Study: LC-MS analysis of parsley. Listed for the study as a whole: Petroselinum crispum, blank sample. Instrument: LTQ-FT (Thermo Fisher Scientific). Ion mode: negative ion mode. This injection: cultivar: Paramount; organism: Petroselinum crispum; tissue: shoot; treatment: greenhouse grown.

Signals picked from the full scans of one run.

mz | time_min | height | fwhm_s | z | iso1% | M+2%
493.3020 | 52.96 | 1.8e4 | 19 | - | - | -
687.2865 | 53.00 | 4.6e4 | 17 | 1 | 33 | 9
553.2143 | 53.00 | 3.3e4 | 14 | 1 | 21 | -
567.1722 | 53.00 | 2.8e4 | 17 | 1 | 25 | -
413.1455 | 53.04 | 5.1e4 | 16 | 1 | 17 | -
607.1672 | 53.04 | 2.4e4 | 19 | 1 | 25 | -
721.1618 | 53.16 | 5.9e4 | 16 | 1 | 29 | 7
471.1300 | 53.16 | 3.9e4 | 19 | 1 | 26 | -
661.2713 | 53.20 | 1.9e4 | 21 | 1 | 34 | -
685.3804 | 53.23 | 2.9e4 | 26 | 1 | 36 | -
603.2662 | 53.23 | 2.2e4 | 12 | 1 | 29 | -
681.1671 | 53.27 | 3.1e4 | 14 | 1 | 33 | -
737.2294 | 53.27 | 2.9e4 | 30 | 1 | 30 | -
423.2239 | 53.32 | 2.1e4 | 16 | - | - | -
469.2293 | 53.32 | 1.9e4 | 16 | - | - | -
781.2189 | 53.36 | 9.0e4 | 16 | 1 | 33 | 8
749.2293 | 53.36 | 3.6e4 | 14 | 1 | 43 | 10
381.1194 | 53.43 | 3.4e4 | 16 | 1 | 17 | -
941.2719 | 53.43 | 2.1e4 | 24 | 1 | 44 | 12
1085.3141 | 53.43 | 1.8e4 | 26 | 1 | 62 | 23
653.3387 | 53.47 | 6.3e4 | 24 | 1 | 32 | 7
863.3340 | 53.47 | 2.7e4 | 37 | 1 | 45 | 13
873.3392 | 53.47 | 2.6e4 | 14 | 1 | 46 | -
631.2412 | 53.47 | 2.2e4 | 40 | - | - | -
719.2189 | 53.55 | 2.5e4 | 19 | - | - | -
775.3023 | 53.67 | 8.1e4 | 15 | 1 | 35 | 10
1027.2720 | 53.67 | 5.7e4 | 24 | 1 | 45 | 15
883.2292 | 53.67 | 5.6e4 | 24 | 1 | 44 | 16
849.2460 | 53.71 | 3.0e4 | 17 | 1 | 40 | 15
1267.3008 | 53.83 | 4.5e4 | 12 | 1 | 71 | 32
771.3805 | 53.87 | 2.9e4 | 20 | 1 | 43 | 9
825.1880 | 53.87 | 2.9e4 | 17 | 1 | 42 | -
917.2509 | 53.87 | 1.9e4 | 17 | 1 | 64 | -
1057.3772 | 53.91 | 2.4e4 | 13 | 1 | 51 | -
969.2301 | 53.95 | 7.4e4 | 29 | 1 | 45 | 14
573.2557 | 54.04 | 3.8e4 | 15 | 1 | 26 | -
631.1669 | 54.08 | 4.5e4 | 27 | 1 | 32 | -
471.1300 | 54.08 | 4.1e4 | 31 | 1 | 22 | -
685.3802 | 54.08 | 3.9e4 | 18 | 1 | 38 | 10
662.2747 | 54.08 | 3.6e4 | 13 | 1 | 26 | -
481.2293 | 54.12 | 3.0e4 | 17 | 1 | 24 | -
537.1616 | 54.16 | 8.7e4 | 14 | 1 | 26 | -
921.3190 | 54.16 | 2.2e4 | 29 | 1 | 51 | 19
1117.5432 | 54.20 | 4.9e4 | 12 | 1 | 59 | 21
1041.4176 | 54.20 | 2.9e4 | 34 | 1 | 51 | 20
775.3026 | 54.20 | 2.6e4 | 17 | 1 | 43 | -
863.3340 | 54.24 | 6.9e4 | 16 | 1 | 46 | 13
803.2037 | 54.24 | 5.4e4 | 19 | 1 | 36 | -
995.4128 | 54.24 | 3.3e4 | 31 | 1 | 65 | 19
573.1255 | 54.28 | 3.3e4 | 23 | 1 | 31 | -
877.2765 | 54.28 | 3.2e4 | 19 | 1 | 34 | 15
529.1356 | 54.28 | 2.2e4 | 23 | - | - | -
739.3390 | 54.32 | 5.4e4 | 27 | 1 | 33 | 8
795.1774 | 54.32 | 5.2e4 | 16 | 1 | 34 | 10
617.2619 | 54.32 | 3.7e4 | 18 | 1 | 38 | -
635.1620 | 54.32 | 2.6e4 | 35 | - | - | -
1307.3100 | 54.36 | 2.6e4 | 11 | 1 | 69 | 31
721.1773 | 54.36 | 2.2e4 | 27 | 1 | 38 | -
813.2241 | 54.36 | 2.0e4 | 20 | 1 | 40 | -
829.3492 | 54.39 | 2.2e4 | 13 | 1 | 48 | -
733.2351 | 54.43 | 2.8e4 | 13 | 1 | 35 | -
606.1550 | 54.47 | 7.0e4 | 11 | 1 | 14 | -
805.1945 | 54.47 | 2.6e4 | 21 | - | - | -
587.1411 | 54.47 | 1.9e4 | 40 | 1 | 35 | -
1299.2906 | 54.47 | 1.9e4 | 11 | 1 | 79 | 28
919.3032 | 54.50 | 2.5e4 | 13 | 1 | 44 | -
593.1698 | 54.50 | 2.4e4 | 21 | 2 | 69 | -
1231.3362 | 54.50 | 2.3e4 | 18 | 1 | 49 | 22
593.1304 | 54.54 | 5.5e4 | 14 | 1 | 30 | -
403.1977 | 54.54 | 3.2e4 | 16 | 1 | 17 | -
579.2300 | 54.58 | 8.3e4 | 16 | 1 | 25 | -
535.2400 | 54.58 | 4.1e4 | 16 | 1 | 28 | -
679.1881 | 54.58 | 3.2e4 | 14 | 1 | 30 | 9
993.3606 | 54.58 | 2.8e4 | 16 | 1 | 46 | 19
743.2189 | 54.62 | 2.1e4 | 14 | 1 | 32 | -
1299.2895 | 54.66 | 3.7e4 | 10 | 1 | 58 | -
997.3345 | 54.66 | 3.1e4 | 66 | 1 | 52 | -
951.3280 | 54.70 | 9.0e4 | 28 | 1 | 50 | 16
651.3231 | 54.70 | 5.0e4 | 15 | 1 | 28 | 5
625.2139 | 54.70 | 3.8e4 | 19 | 1 | 33 | -
771.3805 | 54.70 | 3.0e4 | 19 | 1 | 45 | 9
663.1563 | 54.78 | 2.0e4 | 16 | 1 | 29 | -
531.2814 | 54.82 | 4.9e4 | 13 | 1 | 25 | -
435.2241 | 54.86 | 2.0e4 | 16 | 1 | 17 | -
623.1216 | 54.93 | 1.9e4 | 16 | - | - | -
949.3339 | 54.96 | 7.3e4 | 35 | 1 | 46 | 8
1131.3354 | 54.96 | 2.3e4 | 11 | 1 | 61 | 19
581.6431 | 55.01 | 1.8e4 | 19 | - | - | -
1095.2773 | 55.04 | 7.5e4 | 14 | 1 | 63 | 19
1307.3102 | 55.04 | 2.2e4 | 12 | 1 | 68 | 24
535.2763 | 55.08 | 6.6e4 | 15 | 1 | 30 | -
637.2140 | 55.08 | 2.8e4 | 17 | 1 | 27 | -
943.2665 | 55.16 | 7.0e4 | 17 | 1 | 52 | 16
835.2298 | 55.16 | 5.7e4 | 17 | 1 | 41 | 11
779.2187 | 55.21 | 2.4e4 | 30 | 1 | 46 | -
1037.4232 | 55.21 | 2.1e4 | 32 | 1 | 61 | 28
617.2618 | 55.29 | 3.9e4 | 15 | 1 | 41 | -
635.1770 | 55.33 | 4.0e4 | 22 | 1 | 36 | -
623.1981 | 55.37 | 2.1e4 | 20 | 1 | 29 | -
827.4428 | 55.50 | 2.3e4 | 14 | 1 | 32 | -
